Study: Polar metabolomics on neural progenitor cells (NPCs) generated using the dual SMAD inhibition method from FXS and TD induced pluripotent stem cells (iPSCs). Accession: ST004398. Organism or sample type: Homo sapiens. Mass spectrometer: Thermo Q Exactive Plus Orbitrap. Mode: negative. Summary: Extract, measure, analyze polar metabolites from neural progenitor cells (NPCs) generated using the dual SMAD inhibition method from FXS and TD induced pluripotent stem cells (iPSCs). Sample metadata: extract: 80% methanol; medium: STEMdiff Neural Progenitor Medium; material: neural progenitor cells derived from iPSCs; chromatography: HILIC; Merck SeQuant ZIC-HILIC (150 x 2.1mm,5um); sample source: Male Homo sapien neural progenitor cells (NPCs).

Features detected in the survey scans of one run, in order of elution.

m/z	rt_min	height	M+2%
172.051	7.51	3.8e5	-
201.089	7.51	3.7e5	-
227.069	7.51	3.4e5	-
220.083	7.51	3.1e5	-
174.041	7.51	2.9e5	-
197.082	7.51	2.8e5	-
178.072	7.51	2.5e5	-
266.081	7.51	2.3e5	-
225.054	7.51	2.3e5	-
123.066	7.51	2.2e5	-
209.067	7.51	2.1e5	-
284.126	7.51	2.0e5	-
280.096	7.51	1.8e5	-
154.915	7.51	1.5e5	-
223.083	7.51	1.4e5	-
247.095	7.51	1.4e5	-
258.111	7.51	1.3e5	-
238.050	7.51	1.3e5	-
439.876	7.52	1.7e5	-
270.076	7.52	1.3e5	-
331.919	7.54	9.5e5	-
246.057	7.54	7.8e5	-
148.863	7.54	4.3e5	-
253.084	7.54	3.5e5	-
335.902	7.54	3.2e5	-
145.013	7.54	3.1e5	-
281.116	7.54	1.8e5	-
296.126	7.54	1.8e5	-
255.065	7.54	1.5e5	-
132.945	7.56	5.0e5	-
275.935	7.56	4.8e5	-
200.950	7.56	3.2e5	-
260.918	7.56	2.8e5	-
316.902	7.56	2.0e5	-
72.942	7.56	1.7e5	-
278.929	7.56	1.6e5	-
241.965	7.56	1.5e5	-
311.912	7.56	9.8e5	-
259.921	7.56	5.0e5	-
346.891	7.56	4.0e5	44
